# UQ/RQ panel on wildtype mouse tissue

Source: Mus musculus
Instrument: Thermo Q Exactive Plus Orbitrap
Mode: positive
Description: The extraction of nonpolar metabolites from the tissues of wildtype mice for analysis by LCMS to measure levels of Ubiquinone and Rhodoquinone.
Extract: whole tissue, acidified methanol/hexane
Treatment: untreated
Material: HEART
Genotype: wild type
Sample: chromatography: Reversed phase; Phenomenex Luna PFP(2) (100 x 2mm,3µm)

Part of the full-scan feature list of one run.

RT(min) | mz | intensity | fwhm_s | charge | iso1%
0.49 | 813.542 | 3.6e4 | 3 | - | -
0.49 | 789.547 | 3.2e4 | 4 | - | -
0.49 | 830.500 | 3.1e4 | 7 | 1 | 52
0.53 | 762.569 | 4.3e4 | 1 | - | -
0.53 | 787.594 | 3.7e4 | 1 | - | -
0.60 | 836.523 | 7.2e4 | 1 | - | -
0.62 | 724.529 | 3.2e4 | 27 | - | -
0.62 | 789.547 | 3.1e4 | 16 | - | -
0.62 | 775.546 | 4.3e4 | 17 | - | -
0.63 | 774.542 | 8.1e4 | 16 | - | -
0.64 | 762.570 | 4.6e4 | 9 | - | -
0.64 | 749.530 | 5.6e4 | 32 | - | -
0.64 | 766.541 | 5.4e4 | 36 | - | -
0.65 | 748.527 | 1.0e5 | 31 | - | -
0.65 | 750.542 | 1.0e5 | 38 | 1 | 45
0.65 | 764.523 | 4.1e4 | 43 | 1 | 49
0.67 | 787.610 | 3.8e4 | 2 | - | -
0.67 | 888.570 | 7.6e4 | 184 | 1 | 43
0.69 | 787.596 | 4.4e4 | 11 | - | -
0.70 | 610.258 | 3.2e4 | 1 | - | -
0.72 | 627.535 | 3.6e5 | 184 | 1 | 46
0.72 | 905.595 | 1.4e5 | 43 | 1 | 39
0.72 | 784.587 | 3.3e4 | 74 | - | -
0.73 | 904.592 | 2.6e5 | 57 | - | -
0.73 | 880.596 | 3.2e4 | 18 | - | -
0.77 | 816.547 | 4.0e4 | 12 | - | -
0.77 | 814.535 | 2.3e5 | 66 | - | -
0.77 | 830.501 | 3.9e4 | 40 | - | -
0.78 | 815.540 | 1.2e5 | 57 | - | -
0.84 | 762.570 | 4.1e4 | 7 | - | -
0.85 | 793.558 | 1.7e6 | 72 | - | -
0.85 | 840.565 | 3.5e4 | 17 | 1 | 45
0.88 | 751.513 | 7.8e5 | 1 | 1 | 52
0.88 | 773.494 | 5.8e5 | 2 | 1 | 48
0.89 | 768.540 | 2.7e6 | 2 | 1 | 49
0.89 | 796.568 | 2.3e5 | 2 | 1 | 47
0.89 | 651.534 | 1.7e5 | 68 | - | -
0.89 | 688.581 | 3.0e4 | 2 | 1 | 42
0.89 | 838.557 | 3.2e4 | 2 | - | -
0.90 | 792.555 | 3.4e6 | 73 | - | -
0.91 | 837.527 | 5.0e4 | 50 | - | -
0.92 | 708.494 | 5.9e4 | 2 | 1 | 42
0.92 | 787.594 | 4.2e4 | 2 | - | -
0.92 | 762.575 | 4.2e4 | 3 | - | -
0.93 | 775.546 | 3.4e4 | 22 | - | -
0.94 | 664.461 | 9.0e4 | 3 | 1 | 40
0.95 | 816.550 | 3.5e4 | 7 | - | -
0.96 | 652.537 | 8.4e4 | 67 | - | -
0.96 | 794.561 | 5.1e5 | 76 | - | -
0.96 | 620.438 | 8.5e4 | 2 | 1 | 39
1.01 | 816.549 | 3.2e4 | 1 | - | -
1.02 | 787.595 | 3.8e4 | 1 | - | -
1.04 | 787.610 | 4.4e4 | 4 | - | -
1.07 | 787.595 | 4.4e4 | 5 | - | -
1.07 | 762.574 | 3.9e4 | 8 | - | -
1.09 | 816.549 | 3.5e4 | 23 | 1 | 19
1.10 | 762.600 | 3.6e4 | 2 | - | -
1.14 | 762.579 | 3.6e4 | 7 | - | -
1.16 | 653.543 | 3.1e4 | 80 | - | -
1.18 | 787.609 | 4.0e4 | 1 | - | -
1.20 | 787.594 | 4.6e4 | 5 | - | -
1.21 | 614.484 | 3.3e4 | 3 | 1 | 38
1.21 | 762.604 | 4.1e4 | 10 | - | -
1.23 | 787.610 | 4.0e4 | 3 | - | -
1.28 | 762.584 | 3.5e4 | 2 | 1 | 43
1.28 | 819.584 | 3.6e4 | 93 | - | -
1.29 | 718.539 | 6.1e4 | 89 | - | -
1.32 | 787.610 | 3.9e4 | 1 | - | -
1.36 | 787.610 | 4.3e4 | 2 | - | -
1.42 | 818.581 | 6.1e4 | 110 | - | -
1.42 | 837.548 | 4.4e4 | 1 | - | -
1.46 | 837.527 | 4.7e4 | 6 | - | -
1.54 | 816.551 | 2.9e4 | 30 | - | -
1.59 | 837.528 | 4.3e4 | 15 | - | -
1.68 | 787.596 | 4.8e4 | 26 | - | -
1.69 | 768.555 | 7.8e5 | 87 | - | -
1.74 | 787.609 | 4.3e4 | 2 | - | -
1.79 | 787.596 | 4.3e4 | 2 | - | -
1.81 | 837.548 | 3.5e4 | 1 | - | -
1.81 | 769.558 | 3.8e5 | 86 | 1 | 29
1.82 | 813.539 | 2.9e4 | 67 | - | -
1.83 | 837.530 | 3.9e4 | 3 | - | -
1.92 | 837.552 | 3.4e4 | 2 | - | -
2.13 | 837.552 | 3.1e4 | 2 | - | -
2.16 | 837.529 | 3.9e4 | 6 | - | -
2.25 | 837.554 | 3.3e4 | 2 | - | -
2.27 | 837.528 | 3.6e4 | 3 | - | -
2.42 | 837.530 | 4.0e4 | 10 | - | -
2.42 | 798.540 | 4.1e4 | 91 | 1 | 55
2.53 | 837.555 | 3.2e4 | 2 | - | -
2.56 | 814.535 | 6.0e4 | 9 | - | -
2.57 | 837.555 | 3.2e4 | 2 | - | -
2.60 | 837.555 | 3.3e4 | 1 | - | -
2.68 | 837.556 | 3.0e4 | 1 | - | -
2.69 | 814.535 | 5.1e4 | 4 | - | -
2.72 | 837.557 | 3.2e4 | 2 | - | -
2.78 | 814.531 | 4.9e4 | 1 | - | -
2.78 | 837.556 | 3.0e4 | 2 | - | -
2.84 | 837.531 | 3.4e4 | 5 | - | -
2.87 | 837.556 | 3.2e4 | 11 | - | -
2.99 | 837.530 | 3.9e4 | 13 | - | -
3.13 | 837.556 | 3.2e4 | 17 | - | -
3.49 | 837.557 | 3.3e4 | 16 | - | -
3.89 | 812.522 | 7.5e4 | 19 | - | -
3.89 | 788.543 | 6.8e4 | 205 | - | -
3.90 | 813.694 | 3.3e4 | 15 | - | -
3.90 | 606.554 | 2.9e4 | 41 | 1 | 29
3.92 | 603.535 | 8.3e4 | 208 | 1 | 42
3.94 | 815.701 | 1.4e5 | 18 | 1 | 55
3.94 | 837.557 | 4.9e4 | 17 | 1 | 71
3.94 | 789.548 | 3.4e4 | 63 | - | -
3.95 | 790.554 | 2.3e5 | 209 | 1 | 50
3.95 | 605.549 | 7.1e4 | 60 | - | -
3.95 | 735.574 | 5.8e4 | 15 | - | -
3.95 | 838.536 | 3.6e4 | 15 | 1 | 42
3.95 | 720.561 | 3.1e4 | 20 | 1 | 46
3.96 | 787.601 | 1.2e5 | 17 | - | -
3.96 | 814.527 | 5.6e4 | 18 | - | -
3.97 | 758.572 | 1.3e5 | 17 | - | -
3.97 | 770.568 | 1.2e5 | 15 | - | -
3.97 | 816.712 | 6.5e4 | 7 | - | -
3.97 | 784.588 | 5.9e4 | 18 | 1 | 50
3.98 | 760.586 | 2.8e5 | 17 | 1 | 45
3.98 | 752.560 | 2.0e5 | 15 | 1 | 50
3.98 | 734.572 | 1.1e5 | 18 | - | -
3.98 | 840.546 | 6.6e4 | 16 | - | -
3.98 | 692.526 | 4.2e4 | 22 | - | -
3.99 | 834.603 | 5.4e5 | 16 | 1 | 55
3.99 | 786.603 | 2.5e5 | 17 | - | -
3.99 | 795.574 | 2.2e5 | 16 | 1 | 32
3.99 | 788.618 | 1.2e5 | 12 | 1 | 44
3.99 | 782.571 | 1.1e5 | 17 | - | -
3.99 | 762.505 | 7.4e4 | 7 | - | -
3.99 | 830.568 | 7.2e4 | 17 | 1 | 62
3.99 | 832.590 | 3.9e4 | 12 | 1 | 38
3.99 | 820.605 | 3.3e4 | 15 | - | -
3.99 | 749.532 | 2.9e4 | 18 | - | -
4.00 | 806.571 | 2.4e5 | 16 | 1 | 53
4.00 | 810.603 | 2.2e5 | 16 | 1 | 51
4.00 | 744.556 | 2.0e5 | 17 | 1 | 47
4.00 | 844.688 | 7.6e4 | 14 | 1 | 52
4.00 | 759.572 | 6.4e4 | 18 | - | -
4.00 | 766.536 | 5.7e4 | 23 | 1 | 42
4.00 | 764.518 | 4.0e4 | 9 | 1 | 49
4.00 | 763.491 | 3.5e4 | 9 | - | -
4.00 | 703.544 | 3.3e4 | 17 | 1 | 63
4.01 | 776.560 | 7.8e5 | 17 | 1 | 54
4.01 | 841.543 | 4.0e4 | 9 | - | -
4.02 | 794.569 | 4.6e5 | 15 | - | -
4.02 | 783.575 | 5.7e4 | 15 | - | -
4.02 | 771.576 | 4.7e4 | 15 | - | -
4.02 | 870.704 | 4.4e4 | 14 | 1 | 68
4.03 | 728.564 | 6.3e4 | 12 | 1 | 56
4.03 | 780.577 | 5.7e4 | 18 | 1 | 38
4.03 | 814.513 | 5.5e4 | 6 | - | -
4.03 | 718.543 | 4.5e4 | 15 | - | -
4.04 | 748.526 | 4.6e4 | 12 | - | -
4.04 | 754.569 | 4.6e4 | 14 | - | -
4.04 | 809.592 | 3.9e4 | 20 | - | -
4.04 | 750.540 | 3.3e4 | 15 | - | -
4.05 | 812.504 | 1.7e5 | 10 | - | -
4.05 | 702.543 | 6.0e4 | 20 | - | -
4.05 | 774.554 | 3.5e4 | 3 | 1 | 66
4.05 | 928.777 | 3.0e4 | 11 | - | -
4.07 | 678.481 | 7.3e4 | 19 | - | -
4.08 | 628.196 | 7.3e5 | 2 | 1 | 59
4.08 | 732.555 | 3.2e4 | 31 | 1 | 51
4.09 | 788.512 | 3.5e5 | 6 | 1 | 52
4.09 | 644.500 | 5.6e4 | 25 | - | -
4.09 | 688.522 | 5.0e4 | 24 | 1 | 56
4.10 | 634.453 | 7.9e4 | 18 | - | -
4.11 | 906.554 | 4.5e4 | 9 | - | -
4.11 | 658.509 | 4.4e4 | 22 | - | -
4.12 | 610.625 | 5.9e4 | 18 | 1 | 43
4.12 | 716.551 | 5.8e4 | 15 | - | -
4.12 | 679.483 | 3.3e4 | 10 | - | -
4.13 | 730.570 | 4.4e4 | 14 | - | -
4.14 | 614.486 | 4.8e4 | 19 | - | -
4.14 | 665.461 | 4.2e4 | 14 | - | -
4.15 | 672.524 | 8.1e4 | 14 | 1 | 48
4.15 | 600.472 | 4.5e4 | 16 | - | -
4.15 | 635.991 | 3.0e4 | 12 | - | -
4.16 | 628.500 | 8.3e4 | 12 | - | -
4.16 | 722.508 | 6.9e4 | 15 | - | -
4.16 | 642.514 | 6.6e4 | 17 | - | -
4.16 | 686.539 | 6.2e4 | 14 | - | -
4.16 | 751.574 | 3.8e4 | 9 | - | -
4.17 | 694.025 | 3.2e4 | 14 | - | -
4.18 | 730.553 | 4.1e4 | 7 | - | -
4.18 | 751.558 | 3.6e4 | 14 | - | -
4.18 | 809.610 | 3.2e4 | 5 | - | -
4.20 | 700.555 | 4.6e4 | 12 | 1 | 52
4.20 | 606.471 | 3.9e4 | 9 | 2 | 64
4.20 | 687.548 | 3.4e4 | 13 | - | -
4.20 | 707.533 | 3.0e4 | 11 | 2 | 58
4.21 | 856.522 | 7.4e4 | 10 | 1 | 63
4.21 | 934.565 | 7.2e4 | 6 | 1 | 61
4.21 | 706.522 | 7.0e4 | 13 | 2 | 77
4.21 | 648.483 | 7.0e4 | 12 | 2 | 68
4.21 | 677.502 | 6.8e4 | 14 | 2 | 76
4.21 | 619.458 | 5.6e4 | 9 | 2 | 76
4.21 | 612.506 | 5.0e4 | 14 | - | -
4.21 | 723.047 | 3.3e4 | 9 | - | -
4.21 | 616.467 | 3.2e4 | 29 | - | -
4.21 | 665.010 | 3.1e4 | 12 | - | -
4.22 | 693.543 | 4.8e4 | 13 | - | -
4.22 | 649.496 | 3.3e4 | 9 | - | -
4.22 | 728.589 | 3.1e4 | 10 | - | -
4.23 | 702.215 | 8.7e5 | 2 | 1 | 65
4.23 | 632.395 | 1.3e5 | 2 | - | -
4.23 | 632.987 | 1.1e5 | 12 | - | -
4.23 | 615.370 | 9.5e4 | 2 | 1 | 44
4.23 | 764.560 | 6.4e4 | 12 | 2 | 73
4.23 | 817.471 | 5.8e4 | 8 | - | -
4.23 | 794.087 | 4.6e4 | 11 | - | -
4.23 | 822.605 | 4.3e4 | 11 | 2 | 67
4.24 | 690.527 | 2.0e5 | 10 | 1 | 40
4.24 | 674.518 | 1.2e5 | 2 | 1 | 60
4.24 | 735.549 | 6.5e4 | 11 | 2 | 77
4.24 | 607.391 | 5.0e4 | 3 | - | -
4.24 | 879.285 | 3.7e4 | 10 | 1 | 54
4.24 | 640.542 | 3.5e4 | 7 | - | -
4.25 | 772.622 | 2.9e4 | 17 | - | -
4.26 | 661.508 | 1.8e5 | 11 | 1 | 42
4.26 | 632.485 | 1.4e5 | 12 | 1 | 41
4.26 | 603.452 | 1.0e5 | 12 | - | -
4.26 | 603.966 | 7.1e4 | 13 | - | -
4.26 | 659.518 | 3.1e4 | 26 | - | -
4.26 | 601.476 | 3.1e4 | 16 | - | -
4.26 | 851.623 | 3.0e4 | 9 | 2 | 71
4.27 | 691.029 | 1.4e5 | 10 | 1 | 20
4.27 | 962.632 | 1.2e5 | 6 | 1 | 66
4.27 | 681.484 | 3.7e4 | 17 | - | -
4.27 | 688.531 | 3.6e4 | 7 | 1 | 66
4.28 | 880.639 | 3.3e4 | 11 | - | -
4.31 | 748.568 | 1.7e5 | 9 | 2 | 77
4.31 | 662.008 | 1.3e5 | 11 | - | -
4.31 | 686.398 | 5.8e4 | 28 | - | -
4.32 | 817.456 | 5.7e4 | 12 | - | -
4.33 | 719.549 | 1.9e5 | 10 | 2 | 82
4.33 | 777.589 | 1.6e5 | 8 | 2 | 74
4.33 | 729.418 | 1.4e5 | 54 | - | -
4.33 | 620.438 | 8.3e4 | 199 | - | -
4.33 | 642.370 | 6.9e4 | 103 | 1 | 37
4.33 | 774.448 | 3.9e4 | 24 | - | -
4.33 | 869.714 | 2.9e4 | 17 | - | -
4.36 | 776.234 | 4.4e5 | 2 | 1 | 72
4.36 | 679.450 | 1.7e5 | 2 | - | -
4.36 | 724.508 | 5.7e4 | 4 | 1 | 49
4.37 | 806.609 | 1.1e5 | 7 | 2 | 95
4.37 | 835.629 | 7.6e4 | 6 | 2 | 89
4.38 | 864.649 | 5.6e4 | 8 | 2 | 80
4.39 | 630.619 | 3.0e4 | 31 | - | -
4.41 | 894.175 | 3.2e4 | 5 | - | -
4.42 | 893.700 | 4.9e4 | 10 | 1 | 77
4.42 | 896.725 | 3.9e4 | 12 | - | -
4.42 | 922.716 | 3.5e4 | 4 | 1 | 61
4.49 | 850.253 | 4.0e5 | 3 | 1 | 81
4.51 | 712.470 | 2.6e5 | 2 | 1 | 60
4.51 | 888.634 | 1.4e5 | 2 | 1 | 69
4.51 | 695.445 | 1.0e5 | 2 | - | -
4.51 | 798.649 | 7.8e4 | 4 | - | -
4.51 | 717.422 | 5.5e4 | 2 | - | -
4.51 | 803.598 | 4.9e4 | 4 | - | -
4.51 | 768.518 | 4.3e4 | 4 | - | -
4.51 | 884.695 | 4.2e4 | 22 | - | -
4.51 | 794.694 | 3.9e4 | 4 | - | -
4.51 | 852.716 | 3.8e4 | 5 | - | -
4.51 | 736.661 | 3.8e4 | 8 | - | -
4.51 | 731.556 | 3.6e4 | 4 | - | -
4.52 | 830.638 | 2.8e5 | 3 | 1 | 54
4.52 | 744.564 | 1.4e5 | 4 | 1 | 52
4.52 | 835.585 | 1.1e5 | 3 | - | -
4.52 | 659.531 | 9.5e4 | 3 | - | -
4.52 | 672.539 | 6.6e4 | 5 | - | -
4.52 | 808.697 | 5.4e4 | 7 | 1 | 36
4.52 | 817.470 | 5.3e4 | 9 | - | -
4.52 | 858.670 | 5.2e4 | 5 | - | -
4.52 | 856.657 | 4.7e4 | 6 | - | -
4.52 | 709.503 | 4.5e4 | 34 | - | -
4.52 | 883.683 | 4.5e4 | 28 | - | -
4.52 | 885.696 | 4.4e4 | 322 | 1 | 72
4.52 | 824.659 | 4.3e4 | 3 | 1 | 77
4.52 | 685.563 | 4.2e4 | 4 | - | -
4.52 | 692.500 | 4.1e4 | 5 | - | -
4.52 | 802.609 | 4.1e4 | 5 | - | -
4.52 | 608.569 | 4.1e4 | 11 | - | -
4.52 | 684.554 | 4.0e4 | 3 | - | -
4.52 | 749.516 | 4.0e4 | 4 | - | -
4.52 | 829.621 | 3.9e4 | 3 | - | -
4.52 | 694.630 | 3.9e4 | 10 | - | -
4.52 | 780.684 | 3.7e4 | 6 | 1 | 41
4.52 | 804.614 | 3.7e4 | 4 | - | -
4.52 | 915.713 | 3.5e4 | 4 | - | -
4.52 | 730.562 | 3.5e4 | 18 | - | -
4.52 | 696.635 | 3.4e4 | 6 | - | -
4.52 | 782.661 | 3.3e4 | 6 | - | -
4.52 | 761.584 | 3.3e4 | 6 | - | -
4.52 | 941.712 | 3.3e4 | 3 | 1 | 86
4.52 | 639.502 | 3.3e4 | 2 | - | -
4.52 | 678.595 | 3.2e4 | 12 | 1 | 67
4.52 | 828.659 | 3.2e4 | 6 | - | -
4.52 | 964.780 | 3.2e4 | 6 | - | -
4.52 | 874.777 | 3.1e4 | 4 | - | -
4.52 | 859.687 | 3.1e4 | 9 | - | -
4.52 | 882.696 | 3.1e4 | 4 | - | -
4.52 | 963.753 | 2.9e4 | 6 | - | -
4.53 | 686.558 | 2.6e5 | 3 | 1 | 45
4.53 | 700.575 | 2.1e5 | 3 | 1 | 55
4.53 | 607.393 | 1.5e5 | 2 | 1 | 42
4.53 | 691.511 | 1.2e5 | 3 | - | -
4.53 | 758.579 | 1.1e5 | 5 | 1 | 60
4.53 | 705.523 | 9.1e4 | 4 | - | -
4.53 | 812.510 | 8.5e4 | 4 | - | -
4.53 | 615.584 | 7.4e4 | 5 | - | -
4.53 | 936.752 | 7.0e4 | 4 | - | -
4.53 | 962.782 | 6.9e4 | 2 | - | -
4.53 | 896.739 | 6.5e4 | 9 | - | -
4.53 | 897.746 | 6.5e4 | 9 | - | -
4.53 | 680.613 | 6.2e4 | 7 | 1 | 41
4.53 | 604.534 | 5.6e4 | 12 | 1 | 56
4.53 | 652.451 | 5.4e4 | 2 | - | -
4.53 | 728.597 | 5.3e4 | 3 | - | -
4.53 | 922.756 | 5.3e4 | 4 | - | -
4.53 | 921.746 | 5.2e4 | 10 | - | -
4.53 | 817.622 | 5.2e4 | 4 | 1 | 64
4.53 | 787.600 | 4.7e4 | 8 | - | -
4.53 | 857.657 | 4.4e4 | 4 | - | -
4.53 | 814.655 | 4.4e4 | 7 | - | -
4.53 | 910.723 | 4.3e4 | 5 | - | -
4.53 | 812.651 | 4.3e4 | 4 | - | -
4.53 | 712.582 | 4.1e4 | 4 | 1 | 70
4.53 | 923.771 | 4.1e4 | 6 | 1 | 81
4.53 | 628.499 | 3.9e4 | 97 | - | -
4.53 | 912.720 | 3.9e4 | 29 | - | -
4.53 | 601.530 | 3.9e4 | 4 | 1 | 46
4.53 | 736.524 | 3.7e4 | 4 | - | -
4.53 | 917.701 | 3.6e4 | 7 | - | -
4.53 | 710.645 | 3.6e4 | 4 | - | -
4.53 | 756.615 | 3.5e4 | 4 | - | -
4.53 | 708.637 | 3.5e4 | 8 | 1 | 43
4.53 | 706.509 | 3.4e4 | 4 | - | -
4.53 | 724.661 | 3.3e4 | 6 | - | -
4.53 | 740.620 | 3.2e4 | 5 | - | -
4.53 | 800.650 | 3.2e4 | 4 | - | -
4.53 | 609.573 | 3.1e4 | 7 | - | -
4.53 | 826.686 | 3.0e4 | 9 | - | -
4.53 | 902.652 | 3.0e4 | 2 | 1 | 57
4.53 | 872.749 | 2.9e4 | 5 | - | -
4.54 | 610.635 | 1.4e5 | 4 | 1 | 40
4.54 | 714.591 | 1.2e5 | 4 | 1 | 68
4.54 | 772.599 | 7.9e4 | 4 | - | -
4.54 | 773.599 | 7.0e4 | 4 | - | -
4.54 | 786.612 | 6.2e4 | 6 | - | -
4.54 | 624.605 | 5.9e4 | 10 | - | -
4.54 | 844.656 | 5.8e4 | 6 | 1 | 61
4.54 | 719.539 | 5.4e4 | 4 | - | -
4.54 | 919.724 | 5.1e4 | 6 | 1 | 85
4.54 | 774.592 | 5.0e4 | 5 | - | -
4.54 | 870.718 | 4.8e4 | 8 | 1 | 84
4.54 | 867.706 | 4.5e4 | 4 | - | -
4.54 | 750.655 | 4.3e4 | 8 | 1 | 61
4.54 | 938.787 | 4.2e4 | 4 | - | -
4.54 | 642.527 | 4.0e4 | 2 | - | -
4.54 | 766.658 | 3.8e4 | 6 | - | -
4.54 | 960.760 | 3.4e4 | 4 | - | -
4.54 | 729.611 | 3.4e4 | 4 | - | -
4.54 | 744.454 | 3.3e4 | 2 | - | -
4.54 | 815.672 | 3.2e4 | 4 | - | -
4.54 | 842.677 | 3.2e4 | 14 | - | -
4.54 | 866.717 | 3.2e4 | 3 | - | -
4.54 | 763.527 | 3.0e4 | 3 | - | -
4.55 | 792.635 | 1.7e5 | 2 | 1 | 64
4.55 | 913.728 | 4.2e4 | 17 | 1 | 76
4.55 | 868.723 | 3.8e4 | 6 | - | -
4.56 | 764.678 | 4.2e4 | 9 | - | -
4.57 | 613.614 | 4.0e4 | 39 | - | -
4.58 | 706.625 | 4.4e4 | 9 | 1 | 48
4.58 | 962.806 | 3.1e4 | 4 | - | -
4.59 | 647.461 | 1.8e5 | 2 | 1 | 42
4.59 | 960.775 | 4.2e4 | 4 | - | -
4.60 | 641.367 | 1.9e5 | 103 | - | -
4.61 | 907.666 | 3.3e4 | 17 | - | -
4.62 | 720.652 | 3.9e4 | 4 | - | -
4.62 | 822.718 | 3.5e4 | 10 | - | -
4.64 | 916.750 | 4.8e4 | 4 | - | -
4.65 | 924.271 | 1.5e5 | 3 | 1 | 89
4.65 | 922.735 | 3.3e4 | 5 | - | -
4.65 | 629.571 | 3.1e4 | 3 | - | -
4.66 | 732.498 | 9.2e4 | 2 | - | -
4.66 | 833.593 | 8.0e4 | 8 | 1 | 85
4.66 | 618.568 | 6.4e4 | 7 | 1 | 45
4.66 | 892.690 | 6.3e4 | 6 | - | -
4.66 | 676.613 | 4.6e4 | 6 | 1 | 50
4.66 | 778.688 | 4.3e4 | 6 | 1 | 53
4.66 | 872.728 | 4.2e4 | 5 | 1 | 67
4.66 | 791.545 | 4.2e4 | 13 | - | -
4.66 | 644.588 | 3.9e4 | 5 | 1 | 38
4.67 | 623.387 | 1.5e6 | 3 | 1 | 42
4.67 | 750.522 | 7.0e5 | 6 | 1 | 52
